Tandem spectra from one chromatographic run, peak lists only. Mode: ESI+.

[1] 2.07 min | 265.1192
over 33%: 265.1195. 8 to 33%: 247.1072. up to 8%: 247.1420 221.1275 247.0748 219.1148 220.0963 247.0377 237.1233 248.0895 233.0924 203.1176 229.0977 237.0885.

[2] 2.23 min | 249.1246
over 33%: 249.1229. 8 to 33%: 231.1125. up to 8%: 231.0816 221.1292 231.1482 205.1331 221.0945 203.1192 204.1017 232.0966 217.0975.

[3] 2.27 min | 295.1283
over 33%: 295.1306. 8 to 33%: 277.1195. up to 8%: 277.0836 231.1128 249.1236 233.0918 259.1079 235.1084 263.1023 278.0997 233.1271 251.1380 250.1052 267.1003.

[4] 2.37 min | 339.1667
over 33%: 339.1630. 8 to 33%: 226.0814. up to 8%: 277.1649 321.1522 267.1807 295.1748 236.0664 307.1304 293.1588 324.1675 249.1701 154.0982 337.2274 321.1831.

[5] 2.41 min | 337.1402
over 33%: 337.1416. 8 to 33%: 319.1306. up to 8%: 305.1147 319.1675 293.1448 291.1369 277.1201 301.1184 275.1398 319.0958 305.1519 293.1172 320.1134 319.2082.

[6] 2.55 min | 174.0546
over 33%: 174.0547 146.0595.

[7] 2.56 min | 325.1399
over 33%: 325.1423. 8 to 33%: 307.1312. up to 8%: 307.1680 293.1140 279.1360 307.0963 275.1071 310.1531 281.1527 191.7864.

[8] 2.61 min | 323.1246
over 33%: 323.1236. 8 to 33%: 305.1478. up to 8%: 305.1115 291.0959 201.2563 156.0511 277.1160 263.1389 69.0901 168.9211 226.8269 108.9229 316.1436 59.8978.

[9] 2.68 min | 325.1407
over 33%: 325.1411. 8 to 33%: 307.1299. up to 8%: 279.1324 307.1663 310.1509 224.0991 270.2045 274.0412 281.7534 209.1998 175.9379 120.8789 121.9350 187.0777.

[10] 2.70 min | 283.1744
over 33%: 265.1246 89.0591 133.0850 265.1532 216.8273 234.2367 105.0512 125.9199.

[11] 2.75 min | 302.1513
over 33%: 302.1501. 8 to 33%: 302.1750 302.2109. up to 8%: 302.1022 301.1516 301.1912.

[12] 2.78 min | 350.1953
over 33%: 350.1973. up to 8%: 332.1861.

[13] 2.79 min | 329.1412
over 33%: 329.1442. 8 to 33%: 269.1196. up to 8%: 179.1060 227.1094 221.1165 209.0987 133.1007 285.1499 161.0955 119.0849 311.1031 287.1302 75.0258 203.1061.

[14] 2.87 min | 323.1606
over 33%: 323.1637. up to 8%: 305.1518 305.1150 165.0657 291.1353 277.1560 281.1173 220.0071 258.7618 273.1244 206.0518 59.0844 119.0390 305.1938.

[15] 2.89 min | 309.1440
over 33%: 309.1463. 8 to 33%: 291.1345. up to 8%: 291.1703 291.0995 277.1188 273.1239 267.0989 169.9471 263.1398 292.1224 196.1242 249.1241 175.9621 107.9894.

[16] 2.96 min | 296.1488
over 33%: 250.1431 165.0905 238.1068 191.1061. 8 to 33%: 278.1027 149.0955 223.1315 192.1006 208.1329 250.1081 278.1366 254.1380 279.1338 162.1019.

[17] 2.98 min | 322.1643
over 33%: 322.1662. up to 8%: 304.1216 276.1251 276.1611 304.0841 290.1055 304.1562 262.1086.

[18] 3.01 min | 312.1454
over 33%: 266.1378 312.1435. 8 to 33%: 248.1273 294.1320 193.1216 220.1326 203.1060 161.0952. up to 8%: 198.0754 294.1693 202.1223 175.1109 294.2050 230.1159.

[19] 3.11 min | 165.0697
over 33%: 165.0691. up to 8%: 137.0592 147.0801 119.0849 137.0953 123.0797 141.0650.

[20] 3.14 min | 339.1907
over 33%: 339.1953 322.1382. 8 to 33%: 204.1371 321.1446. up to 8%: 307.1259 187.1121 321.1102 279.1353 105.0699 293.1159 293.1493 145.1016 276.0862 262.2130.

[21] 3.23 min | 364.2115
over 33%: 364.2132. up to 8%: 195.0758 275.0508 346.1324 346.1703 318.1367 332.1154 300.1243 346.2036 196.0844 169.0972 332.1575 347.1241 319.1327.

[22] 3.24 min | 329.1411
over 33%: 223.1669 126.0589 97.9370.

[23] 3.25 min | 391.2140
over 33%: 373.1383 373.1771 359.1203 331.1270 359.1610. 8 to 33%: 347.1602 118.8977 228.9568 296.9214 205.0965 181.7809 362.2651 84.9666 123.8998.

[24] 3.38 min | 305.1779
over 33%: 287.1411 273.1242 245.0943 99.0804. 8 to 33%: 273.0881 245.1299 243.1606 143.1073 287.1037 125.0961 161.1072 101.0599.

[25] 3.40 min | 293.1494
over 33%: 293.1525. up to 8%: 261.1226 275.1398 248.1262 163.0858 275.1041 247.1454 265.1232 233.0941 276.1240 220.1210 265.1553 247.1085 261.0865.

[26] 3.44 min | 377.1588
over 33%: 345.1445 359.1630 359.1246 317.1129. 8 to 33%: 155.0703 331.1307 345.1097 247.0488 331.1632 267.8371 341.1533 101.0084 82.1066 77.0175.

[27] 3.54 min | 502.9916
over 33%: 345.1292 485.1985 484.2131 300.1312 165.0674. 8 to 33%: 328.1846 470.1562 285.1414 457.1855 185.0432 460.6574 69.9589 233.8321 441.2100.

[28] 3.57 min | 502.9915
over 33%: 345.1318 484.2113 485.2356 290.3492. 8 to 33%: 469.7143 99.0111 439.8409 336.1236 486.1969 80.9258 118.9223 385.2188 322.0307.

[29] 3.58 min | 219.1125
over 33%: 159.0911 219.1152 160.0751 177.1017 201.1020. up to 8%: 173.0955 159.1152 191.0701 191.1039 201.0678 145.1007 173.1318 201.1372 191.1201.

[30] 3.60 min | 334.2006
over 33%: 334.2006. up to 8%: 316.1898.

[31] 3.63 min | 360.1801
over 33%: 360.1799 360.2108. 8 to 33%: 360.1466. up to 8%: 359.1988 360.2493 359.1592 359.2370 360.0013 360.1103 360.1017.

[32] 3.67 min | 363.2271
over 33%: 363.2295. 8 to 33%: 319.2005. up to 8%: 229.1577 105.0692 246.1841 245.1531 118.0491 119.0851 109.1006 217.1569 211.1484 201.1638 95.0853 145.1009.

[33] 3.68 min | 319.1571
over 33%: 319.2033. 8 to 33%: 319.1682 318.1673 318.2070. up to 8%: 319.1309 319.1049 319.0538 318.2412.

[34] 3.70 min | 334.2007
over 33%: 334.2011. up to 8%: 316.1899.

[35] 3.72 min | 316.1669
over 33%: 316.1665. up to 8%: 176.1065 272.1999 298.1792 298.1456 279.2086 298.1147 280.2112.

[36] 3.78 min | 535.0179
over 33%: 516.1989 517.2159 502.1803 86.0326 526.4039 205.8765 100.9662 465.0905. 8 to 33%: 113.8554 372.6918 260.1263 145.8223 317.7180 64.9695.

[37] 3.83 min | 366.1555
over 33%: 322.1389. up to 8%: 335.1611 188.0814 278.1504 349.1442 349.1796 322.1082.

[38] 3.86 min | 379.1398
over 33%: 347.1609. 8 to 33%: 347.1232 361.1779 361.1387 333.1469 315.1002 319.1274. up to 8%: 317.9798 327.0307 167.8696 315.1322 71.8983 116.8395 335.1651.

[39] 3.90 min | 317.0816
over 33%: 176.1074 285.1244 177.1097 200.0378 123.1165 173.1329 299.1410 285.0867 299.1008 273.2056 297.0347 181.0860 145.8496 63.9256.

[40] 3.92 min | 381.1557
over 33%: 363.1536 349.1384 363.1928 321.1435 349.1750. 8 to 33%: 335.1599 289.1153 331.1281 307.1299 305.1490 345.1426 363.2304 317.1159 364.1374.

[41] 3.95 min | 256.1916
over 33%: 256.1891. 8 to 33%: 238.1794. up to 8%: 236.0246 208.0300 226.0405 212.0247 240.0215 160.0303 184.0307 220.0301 198.0455 230.0359 188.0257 220.1694.

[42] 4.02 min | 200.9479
over 33%: 200.9476. 8 to 33%: 177.0694. up to 8%: 195.0802 172.9526 176.0616 189.0699 191.0862.

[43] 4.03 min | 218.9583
over 33%: 209.0390 200.9480 204.0917 191.0844 190.0870 195.0235.

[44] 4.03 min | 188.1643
over 33%: 168.0565 140.0615. 8 to 33%: 163.0537. up to 8%: 139.0539 184.0515 166.0404 164.0624 182.0723 167.0497 185.0392 176.0625 156.0569.

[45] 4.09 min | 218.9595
over 33%: 209.0376 190.0860 190.1215 195.0213 203.0841 191.0831.

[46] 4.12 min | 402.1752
over 33%: 236.1478 384.1530 147.1492 370.1344. 8 to 33%: 162.1426 281.0934 170.0396 162.1304 100.0260 56.0734 58.9269.

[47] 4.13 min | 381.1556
over 33%: 381.1533. 8 to 33%: 349.1768 363.1936 317.1203 349.1404 363.1554 243.0795. up to 8%: 317.1505 321.1077 262.1512 349.1037 192.9615.

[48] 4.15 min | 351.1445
over 33%: 319.1650 319.1303 333.1461. 8 to 33%: 333.1814 291.1318 287.1375 333.1079 279.0501 319.0936 305.1516 309.1423 277.1187 126.9287 147.0356.

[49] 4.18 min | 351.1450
over 33%: 319.1643 319.1285 333.1436 291.1324 333.1812 305.1122. 8 to 33%: 287.1389 291.0969 277.1187 309.1480 237.1147 323.0616 74.9797 80.9222.

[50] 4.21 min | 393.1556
over 33%: 361.1415 375.1559 375.1942 347.1600 361.1781 333.1449 235.1814 314.1288. 8 to 33%: 384.0009 319.1288 363.8102 190.9577 142.0693 282.0056.

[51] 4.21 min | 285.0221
over 33%: 156.0108. 8 to 33%: 108.0438. up to 8%: 243.1130 268.1057 267.1000 130.0166 239.1057 174.0215 270.0991 239.1407 270.1351 267.1358 225.1258 268.1302.

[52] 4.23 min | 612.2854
over 33%: 594.2511 480.2744 154.1223 168.1018 345.3487 166.9959 372.8106 580.1923 500.1697 103.8774 284.0667 477.2618 203.2454 320.7744.

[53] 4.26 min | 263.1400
over 33%: 263.1388. up to 8%: 231.1485 152.0710 219.1483.

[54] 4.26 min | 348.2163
over 33%: 348.2171. up to 8%: 316.1896.

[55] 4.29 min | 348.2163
over 33%: 348.2184. up to 8%: 316.1900.

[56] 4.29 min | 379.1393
over 33%: 379.1433. 8 to 33%: 347.1585 361.1387 361.1768 347.1236. up to 8%: 319.1322 195.0617 60.9548 58.0841 197.9780 281.8424 93.9523 163.8365 146.1720.

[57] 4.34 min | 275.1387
over 33%: 275.1415 257.1279. 8 to 33%: 242.1045 229.0973 228.0888. up to 8%: 212.1058 243.1123 247.1088 229.1320 240.1009 251.0843 215.0690 258.1106 219.1009.

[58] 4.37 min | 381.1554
over 33%: 349.1385 363.1553 321.1467 246.1846 349.1763 363.1915. 8 to 33%: 335.1629 331.1252 348.1794 307.1294 317.1132 303.0984 289.1185 348.1431.

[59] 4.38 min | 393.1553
over 33%: 393.1609. 8 to 33%: 361.1396. up to 8%: 375.1943 361.1781 333.1448 375.1544 384.0014 319.1283 387.0300 169.0028 305.1087 343.1355 116.1385 319.1660.

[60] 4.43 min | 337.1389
over 33%: 245.0913 337.1415 305.1120 287.1016. 8 to 33%: 259.1071 277.1172 241.0966. up to 8%: 242.0798 244.0960 270.0750 217.0961 233.0920 319.1669 291.1368.

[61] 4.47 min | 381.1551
over 33%: 363.2270 349.1403 363.1559 349.0975 349.1769 321.1827. 8 to 33%: 249.7732 335.0643 211.0091 152.8573 223.1716 321.1456 335.2026 345.2160.

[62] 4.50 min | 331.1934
over 33%: 313.1176. 8 to 33%: 285.1227 303.1328 271.1078 257.0930 162.0542 275.1398 173.1328 299.1019 189.0669. up to 8%: 295.1092 103.0391 129.0734 257.1293.

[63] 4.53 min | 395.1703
over 33%: 363.1586 377.1723 384.0013 321.1463 363.1946 349.1796. 8 to 33%: 235.1106 377.2133 335.1270 377.2491 393.3293 271.0721 331.1266 373.2504.

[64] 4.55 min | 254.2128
over 33%: 254.2106. up to 8%: 182.0147 172.0307 158.0148 84.0802 206.0152 234.0097 196.0314 148.0310.

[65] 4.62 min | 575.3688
over 33%: 575.3676. 8 to 33%: 160.1116. up to 8%: 63.9297 312.2333 557.3646 515.2304 313.7415 561.7917 253.8161 313.9103 367.1523 522.5319 85.9873 157.9962.

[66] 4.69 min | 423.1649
over 33%: 405.1629 391.1472 391.1860 379.0963 165.0692 63.0629 77.1083 110.9534 280.9506 92.9398 169.0864 326.6634 200.9271. 8 to 33%: 71.9374.

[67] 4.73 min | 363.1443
over 33%: 331.1279 303.1379 331.1669 345.1451 345.2197 289.1168 249.1232 345.1831. 8 to 33%: 317.1156 152.0341 271.1082 183.0787 109.0163 194.8414.

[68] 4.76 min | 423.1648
over 33%: 391.1470 391.1870 363.1528 87.9502 189.9965 197.0943 268.8104 194.1610 266.1729 293.9604. 8 to 33%: 302.3764 150.0454 310.3775 231.9786.

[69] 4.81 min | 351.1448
over 33%: 291.1364 319.1290 333.1423 323.1341 309.1098 309.1476. 8 to 33%: 261.7682 190.0848 91.9845 333.1848 287.1350 225.9958 231.0997 323.0984.

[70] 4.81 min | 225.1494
over 33%: 219.0800 205.0645. 8 to 33%: 177.0695 201.0696 222.0458 213.0699 200.0625. up to 8%: 223.0547.

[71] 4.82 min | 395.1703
over 33%: 395.1701. 8 to 33%: 199.1345 383.9968 363.1559 377.1711 363.1945. up to 8%: 363.2323 377.1223 385.0058 335.1275 363.1125 331.1661 174.0773 112.1299.

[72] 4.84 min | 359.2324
over 33%: 359.2363. 8 to 33%: 205.1330. up to 8%: 135.0799 161.0956 341.2221 342.2054 133.1006 164.1063 196.1335 149.0956 107.0848 178.1218 160.1121 176.1060.

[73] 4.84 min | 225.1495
over 33%: 219.0802 205.0646. 8 to 33%: 177.0695 201.0695 213.0704 200.0612 222.0468.

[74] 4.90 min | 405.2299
over 33%: 373.1400 243.1582 373.1768 99.0797 101.0591 387.2343 143.1058 133.1721 387.1908 343.2109 373.0984 359.1544 227.1900 223.0264.

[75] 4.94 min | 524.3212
over 33%: 524.3229 506.3102. 8 to 33%: 450.3206 110.0960. up to 8%: 488.2998 506.2169 506.2487 432.3130 470.2882 198.1487 478.3223.

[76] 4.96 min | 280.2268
over 33%: 280.2264. up to 8%: 260.0248 264.0200 278.0382 236.0259.

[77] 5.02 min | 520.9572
over 33%: 168.1380 365.1708 135.0411 500.1010 457.4963 412.1226 222.9128 121.0645 488.1812 507.8811 60.9525 76.1076.

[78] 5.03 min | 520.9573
over 33%: 365.1733 352.6952 370.4026 459.6729 411.1575 449.0153 163.9352 100.0760 119.9738 199.0767 169.8973 171.1462 360.1876.

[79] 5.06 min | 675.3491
over 33%: 675.3466. 8 to 33%: 176.1064 601.3455 602.3504. up to 8%: 75.0377 177.1093 234.1114 206.1176 66.9272 583.5381 375.3780 469.4983 337.8566 281.8026.

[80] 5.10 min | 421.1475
over 33%: 421.1441. up to 8%: 403.2603 389.1710 161.1275 403.1868 238.2992 129.0546 333.1476 291.1642 188.8844 407.9997 311.0917 69.0780 357.0946.

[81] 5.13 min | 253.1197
over 33%: 253.1188. up to 8%: 221.0914 161.0705 193.0971 189.0655 194.1045.

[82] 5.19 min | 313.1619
over 33%: 313.1608. up to 8%: 243.0845.

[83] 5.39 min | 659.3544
over 33%: 659.3525. 8 to 33%: 585.3514 176.1064. up to 8%: 234.1105 206.1176 65.0382 177.1133.

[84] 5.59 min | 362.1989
over 33%: 298.2005.

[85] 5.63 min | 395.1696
over 33%: 395.1754. 8 to 33%: 363.1537 384.0023. up to 8%: 331.1290 335.1629 385.0018 260.1273 335.1266 359.2372 349.1808 353.1784 181.0853 77.8710 169.9907.

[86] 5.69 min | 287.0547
over 33%: 287.0549. up to 8%: 147.0911 227.1061 255.1013.

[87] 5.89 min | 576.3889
over 33%: 166.1221 576.3868. 8 to 33%: 558.3721. up to 8%: 64.0426 167.1250 309.2245.

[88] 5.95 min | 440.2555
over 33%: 408.2288. 8 to 33%: 422.1423 345.1344 432.0032 384.1730. up to 8%: 285.1896 377.1588 300.3485 363.1397 362.1602 85.9483 331.1561 53.9333 128.0948.

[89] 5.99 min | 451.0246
over 33%: 306.1080 405.0795. 8 to 33%: 50.0242 432.1558 412.1713 185.0080 323.1131 50.0314 135.9141 259.0749 395.1760 329.1383 311.0554 199.1114.

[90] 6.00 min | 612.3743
over 33%: 612.3806 104.1065. 8 to 33%: 594.3583 554.3284 132.1019 156.1019. up to 8%: 286.1648 227.8163 356.0452 300.1833 165.0914 335.1874 456.2102 272.1447.

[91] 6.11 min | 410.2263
over 33%: 410.2260. up to 8%: 154.0857 164.1064 372.2518 310.1736 373.2553 208.1325 380.2157.

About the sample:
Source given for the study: environmental samples
Acquired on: LTQ Orbitrap Elite
Preparation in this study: Seawater dissolved organic matter extracted by PPL solid-phase extraction; DDA LC-MS/MS in positive mode on an LTQ Orbitrap Elite.
Method: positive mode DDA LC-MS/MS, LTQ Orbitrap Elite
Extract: PPL solid-phase extraction
Material: seawater dissolved organic matter
Setting: coastal pier, diel sampling
Data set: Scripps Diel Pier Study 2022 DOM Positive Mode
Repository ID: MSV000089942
